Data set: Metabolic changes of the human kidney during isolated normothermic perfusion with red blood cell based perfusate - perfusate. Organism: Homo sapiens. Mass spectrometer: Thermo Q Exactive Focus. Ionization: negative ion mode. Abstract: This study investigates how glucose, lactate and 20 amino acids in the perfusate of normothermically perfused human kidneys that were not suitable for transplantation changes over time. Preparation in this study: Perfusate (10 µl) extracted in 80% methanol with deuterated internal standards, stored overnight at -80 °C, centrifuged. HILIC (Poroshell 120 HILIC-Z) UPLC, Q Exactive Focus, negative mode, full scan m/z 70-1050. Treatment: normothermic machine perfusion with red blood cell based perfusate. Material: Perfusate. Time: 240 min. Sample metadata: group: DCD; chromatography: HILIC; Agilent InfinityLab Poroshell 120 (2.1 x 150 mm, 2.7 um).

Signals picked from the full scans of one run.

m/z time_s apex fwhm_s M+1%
286.078 17 4.8e6 2 7
82.030 17 2.7e6 74 -
166.054 17 1.5e6 2 4
123.902 17 1.2e6 1 -
135.045 17 9.6e5 1 -
112.985 17 7.2e5 1 -
125.900 17 6.7e5 1 -
205.895 17 4.1e5 1 -
147.946 17 4.0e5 1 -
130.931 17 3.3e5 1 -
147.045 17 2.8e5 2 -
116.928 17 1.4e7 2 -
85.999 17 3.9e6 1 -
244.897 17 1.6e6 1 -
117.929 17 1.6e6 2 8
124.984 17 1.5e6 2 -
114.936 17 1.3e6 1 -
165.935 17 1.2e6 1 -
182.093 17 9.2e5 73 -
185.925 17 7.3e5 1 -
114.934 17 6.4e5 2 -
139.932 17 4.8e5 1 -
118.927 17 3.8e5 3 -
141.924 17 3.3e5 1 -
166.014 17 3.0e5 2 -
249.970 17 2.9e5 1 -
135.945 17 2.6e5 1 -
248.973 17 5.2e7 1 2
161.913 17 1.4e7 1 -
216.854 17 3.8e6 3 -
243.899 17 1.7e6 3 -
349.074 17 1.5e6 3 10
115.921 17 8.8e5 2 -
217.854 17 7.8e5 2 -
159.919 17 7.3e5 1 -
294.831 17 6.9e5 2 31
245.895 17 6.4e5 2 -
105.989 17 6.2e5 2 -
201.906 17 4.4e5 3 -
111.020 17 3.9e5 2 -
316.779 17 3.6e5 1 35
163.912 17 3.4e5 1 -
214.859 17 3.2e5 2 -
404.014 17 3.2e5 3 23
134.895 18 5.9e6 5 -
136.892 18 1.7e6 5 -
135.895 18 6.4e5 4 5
132.900 18 3.0e5 6 -
121.029 19 2.0e6 2 7
185.061 19 1.4e6 2 12
213.056 19 1.4e6 2 13
305.082 19 8.5e5 2 18
151.040 19 6.3e5 2 7
229.050 19 5.0e5 2 12
137.024 19 3.9e5 2 -
197.061 19 3.0e5 2 -
146.966 19 2.5e6 10 -
194.906 27 2.4e6 73 -
195.906 28 3.8e5 73 -
166.054 29 5.0e5 4 -
166.054 32 4.6e5 2 -
166.054 36 4.6e5 9 -
133.077 52 4.4e5 73 -
134.865 58 2.7e5 51 -
239.067 62 1.5e6 4 10
293.179 66 5.4e5 3 13
265.148 67 2.3e6 3 11
230.997 67 3.3e5 3 9
339.199 68 4.8e5 4 18
325.184 69 1.0e6 4 18
279.102 69 7.0e5 3 18
187.007 69 7.6e5 4 7
311.168 70 9.8e5 4 16
297.153 70 3.2e5 4 18
172.991 70 3.2e5 3 6
206.942 74 2.9e5 74 9
695.310 74 2.5e5 7 38
117.004 76 4.8e5 74 -
205.160 76 4.1e5 16 -
166.044 76 3.8e5 7 -
431.087 76 3.0e5 16 -
313.078 78 6.9e6 6 24
91.022 78 2.8e5 7 -
160.935 78 3.7e5 23 -
112.986 79 7.1e5 6 -
240.059 79 2.1e6 13 8
241.056 79 1.4e6 13 3
299.081 80 2.8e5 4 -
224.062 82 1.2e6 8 20
239.129 83 3.6e5 3 -
151.040 83 3.6e5 11 -
299.201 85 4.9e5 3 20
225.062 85 2.6e6 7 3
171.139 86 5.1e6 7 10
115.007 86 1.3e6 72 -
327.233 86 4.4e5 5 21
303.233 86 9.1e5 6 -
371.066 88 6.7e5 7 31
109.041 88 5.5e5 73 -
166.040 88 9.4e5 17 -
138.013 88 5.3e5 75 -
187.007 88 4.4e5 12 -
123.056 88 3.3e5 73 -
230.013 88 2.7e5 6 -
283.264 89 3.9e7 4 20
281.248 89 2.1e7 4 19
149.009 89 6.6e5 9 -
379.252 89 3.7e5 4 22
301.217 89 3.2e5 4 26
309.280 89 3.1e5 6 21
311.295 89 2.6e5 5 -
255.233 89 5.8e7 3 18
239.060 89 1.4e7 13 -
165.041 89 1.0e7 10 -
279.233 89 5.7e6 4 18
223.028 89 4.8e6 7 -
269.248 89 9.0e5 3 17
149.072 89 7.6e5 57 -
163.088 89 7.3e5 73 12
167.037 89 6.3e5 16 -
351.220 89 5.3e5 2 21
315.058 89 3.9e5 5 17
343.285 89 3.9e5 3 23
299.026 89 2.1e6 3 -
297.047 89 1.6e6 7 -
241.217 89 1.1e6 2 15
373.045 89 8.9e5 5 28
350.358 89 7.4e5 2 15
241.039 89 7.3e5 5 -
315.254 89 7.1e5 2 21
224.027 89 5.5e5 7 -
447.064 89 4.4e5 5 37
225.025 89 4.2e5 7 -
300.025 89 3.7e5 3 -
298.046 89 2.8e5 7 -
254.371 90 1.1e8 2 15
253.365 90 2.5e7 2 -
277.144 90 8.9e6 2 17
314.392 90 3.7e6 2 17
252.359 90 3.3e6 2 -
227.202 90 2.4e6 2 14
225.008 90 1.4e6 4 -
313.386 90 7.9e5 2 -
509.749 90 5.5e5 2 23
336.374 90 4.7e5 2 -
171.103 90 4.7e5 3 -
213.186 90 3.9e5 2 -
251.352 90 3.8e5 2 -
510.611 90 3.5e5 2 30
327.253 90 3.0e5 2 23
293.176 90 3.4e6 2 17
199.170 90 3.2e6 2 13
73.029 90 1.2e6 98 5
416.063 90 1.0e6 2 16
297.243 90 7.7e5 2 20
300.376 90 5.8e5 2 18
185.155 90 4.4e5 2 16
595.494 90 3.9e5 2 45
389.044 90 3.7e5 2 -
593.478 90 3.1e5 2 42
356.171 90 2.8e5 2 -
299.259 90 2.5e5 2 -
238.343 90 2.5e5 2 -
157.123 90 4.8e6 2 9
353.067 90 6.6e5 2 11
453.177 90 5.2e5 2 25
151.051 90 3.2e5 34 -
167.020 90 2.9e5 5 -
467.374 90 2.7e5 2 30
165.019 92 1.2e6 20 -
166.054 92 1.2e6 16 5
108.996 93 3.0e5 15 -
346.099 93 4.8e6 17 11
84.009 94 4.5e5 16 -
155.874 94 4.7e5 19 -
133.051 98 2.9e5 16 -
141.017 98 7.7e6 21 5
156.991 99 2.8e5 23 -
89.024 99 5.1e5 32 -
243.899 103 5.2e5 5 -
216.880 104 3.2e5 8 -
132.868 105 6.7e5 15 -
189.861 105 5.7e5 8 -
134.865 105 4.9e5 11 -
191.858 105 4.6e5 7 -
158.939 107 5.2e5 35 -
146.966 108 2.3e6 25 -
134.895 111 1.3e7 11 -
135.895 111 1.4e6 11 -
132.900 112 7.5e5 10 -
136.892 113 3.7e6 11 -
137.892 113 3.3e5 10 -
389.044 114 5.7e5 9 13
182.093 114 7.3e5 74 8
119.947 115 6.1e5 16 -
94.980 116 7.6e5 8 -
172.958 116 3.2e5 7 -
116.972 116 3.1e5 9 -
169.017 116 2.9e5 28 -
115.921 117 2.6e6 8 12
130.944 117 1.9e6 7 -
132.923 117 3.8e5 7 -
118.927 118 3.1e5 8 -
155.002 118 5.4e6 7 2
156.001 118 2.7e5 7 -
325.184 118 4.6e5 6 -
339.199 118 2.8e5 7 20
121.031 119 4.1e5 7 -
116.928 120 1.1e7 8 -
165.019 120 1.3e6 14 -
114.934 120 5.0e5 7 -
265.148 120 2.7e5 7 -
281.248 120 5.3e6 3 18
87.009 120 3.4e6 8 3
117.929 120 1.3e6 8 -
224.062 120 4.4e5 3 23
283.264 121 2.1e7 2 20
279.233 121 1.2e6 2 19
319.240 121 1.1e6 2 20
379.252 121 1.0e6 2 21
269.248 121 8.0e5 3 19
311.168 121 5.1e5 6 -
317.225 121 2.9e5 3 22
255.233 121 3.6e7 3 17
351.220 121 1.6e6 2 17
253.217 121 1.5e6 2 15
241.217 121 1.4e6 2 14
130.957 121 1.1e6 8 -
291.209 121 9.3e5 2 16
80.917 121 7.4e5 8 -
78.919 121 6.7e5 8 -
315.254 121 5.1e5 2 30
132.954 121 3.6e5 8 -
124.991 121 3.2e5 8 -
278.995 121 3.2e5 3 -
254.371 121 2.2e7 2 15
253.365 121 5.1e6 2 -
227.201 121 2.3e6 2 13
151.051 121 9.4e5 3 8
350.358 121 9.1e5 2 14
314.392 121 6.7e5 2 19
252.359 121 6.7e5 2 -
115.040 121 4.2e5 10 -
290.347 121 3.8e5 2 15
322.055 122 4.1e6 9 8
130.974 122 2.3e6 4 2
92.928 122 1.7e6 128 -
96.970 122 1.2e6 143 -
199.170 122 1.2e6 2 11
94.925 122 1.1e6 126 -
98.967 122 4.3e5 142 8
380.013 122 3.5e5 5 11
277.144 122 1.7e6 2 15
171.139 123 1.1e6 3 10
157.123 123 6.1e6 3 9
143.108 123 3.3e6 6 8
115.007 123 1.2e6 401 -
129.056 124 2.7e6 5 6
293.176 124 5.7e5 4 16
194.906 127 1.8e6 38 -
195.906 127 2.7e5 26 -
389.044 127 2.4e6 7 12
353.067 128 9.9e5 7 11
129.092 129 6.6e5 10 -
134.865 132 6.0e5 63 -
132.868 135 7.5e5 78 -
135.031 137 1.4e6 12 4
115.076 140 6.2e5 23 8
124.991 175 4.8e5 47 -
171.008 192 5.8e5 26 -
135.031 192 2.5e6 28 -
151.026 195 3.4e6 30 5
74.940 200 3.3e5 52 -
106.923 201 3.5e5 42 -
125.946 201 6.8e5 44 -
330.918 202 3.9e5 72 -
123.949 204 6.6e5 44 -
195.976 206 2.4e6 39 -
193.979 206 1.8e6 39 -
144.970 206 1.3e6 43 -
197.973 206 1.2e6 39 -
140.976 206 3.7e6 44 -
72.943 207 1.7e6 52 -
142.973 208 3.8e6 44 -
70.946 208 2.1e6 51 -
87.972 208 1.2e6 45 -
89.970 208 9.3e5 45 -
108.920 208 3.8e5 45 -
198.954 212 4.1e5 60 -
158.939 215 7.0e5 91 2
208.934 220 4.9e5 82 -
164.839 224 7.7e5 35 -
148.028 224 2.4e6 31 4
162.842 224 7.3e5 40 -
166.835 226 3.4e5 32 -
488.999 226 6.1e5 16 16
220.971 226 5.9e5 92 -
252.941 226 4.8e5 63 -
321.041 226 3.4e5 18 -
490.996 228 2.6e5 17 -
174.964 229 5.5e5 27 -
238.913 234 4.9e5 22 -
160.935 237 2.0e6 27 -
159.939 237 5.4e5 30 -
112.051 238 3.0e6 27 5
135.971 245 4.1e5 105 -
194.906 246 1.9e6 57 -
195.906 246 2.9e5 52 -
146.046 249 3.8e5 52 6
119.947 250 5.5e5 55 -
199.038 251 3.8e5 32 7
134.895 252 1.3e7 58 -
136.892 252 3.7e6 57 -
135.895 252 1.3e6 57 -
132.900 252 7.1e5 57 -
137.892 252 3.1e5 54 5
146.966 257 2.8e6 77 -
191.858 270 2.9e5 67 -
189.861 271 3.7e5 67 -
112.985 286 2.9e5 206 -
216.880 307 3.0e5 69 -
109.041 308 3.7e5 395 -
243.899 311 5.8e5 53 -
186.045 333 4.2e6 41 -
186.103 333 2.1e6 503 -
147.093 333 1.1e6 335 -
158.072 333 8.8e5 351 -
200.119 333 6.2e5 454 -
214.135 336 3.1e5 454 -
187.042 336 1.8e7 41 -
201.038 337 9.6e5 41 -
146.983 337 4.7e5 61 -
91.028 339 3.6e5 51 -
188.045 340 1.2e6 39 -
185.012 341 2.7e5 50 -
89.024 342 5.8e7 54 3
149.072 342 4.5e5 337 -
171.027 344 7.5e5 64 -
376.110 344 3.1e5 50 -
163.087 375 4.9e5 327 -
103.040 412 5.6e5 45 -
73.029 440 8.1e5 428 -
277.073 444 7.2e5 45 -
225.061 460 7.0e5 38 -
187.042 463 5.5e5 1 -
283.030 466 3.2e5 56 8
367.105 466 1.9e6 39 -
366.108 466 4.5e5 39 -
218.033 470 3.0e5 48 19
278.981 470 1.1e6 68 -
264.072 471 3.2e5 37 -
215.033 472 1.7e7 51 6
222.076 472 8.0e5 40 6
359.119 473 9.5e5 44 -
161.045 474 1.4e6 59 -
143.035 474 8.7e5 60 7
113.024 474 8.0e5 58 -
242.052 474 5.3e6 61 -
180.059 475 8.4e5 57 -
71.014 475 3.5e5 35 -
243.055 477 3.4e5 57 -
246.121 477 4.3e5 55 -
84.009 479 3.7e5 88 -
239.077 479 7.5e6 57 9
269.088 480 5.4e5 92 10
179.056 481 1.2e7 60 -
158.939 481 4.2e5 79 -
165.005 481 3.0e5 16 -
101.024 482 8.4e5 62 -
71.014 484 3.5e5 12 -
168.024 485 3.4e5 13 -
344.135 486 2.5e5 34 19
167.021 486 6.7e6 13 -
335.049 486 3.9e5 10 12
182.032 486 3.1e5 15 -
186.100 489 3.7e5 49 -
217.048 492 4.2e6 32 6
146.046 496 1.3e6 10 -
71.014 496 2.7e5 4 -
219.045 496 1.3e6 31 6
368.124 496 4.2e5 21 -
369.120 496 1.8e6 22 -
181.071 497 1.2e7 29 7
244.067 498 2.6e6 28 -
241.093 499 1.1e6 27 8
371.136 499 7.0e5 17 -
128.035 499 1.4e6 9 -
165.075 502 4.5e5 19 -
285.045 502 4.3e5 29 7
164.071 504 4.7e6 29 -
171.066 504 8.5e5 7 8
185.056 506 3.5e5 10 7
103.004 509 3.4e5 16 5
130.087 516 9.8e6 23 7
186.103 519 1.4e6 2 -
186.103 525 1.5e6 146 -
132.868 526 1.3e6 158 -
123.022 530 4.4e5 30 -
134.865 530 1.2e6 132 -
203.082 532 3.4e6 14 11
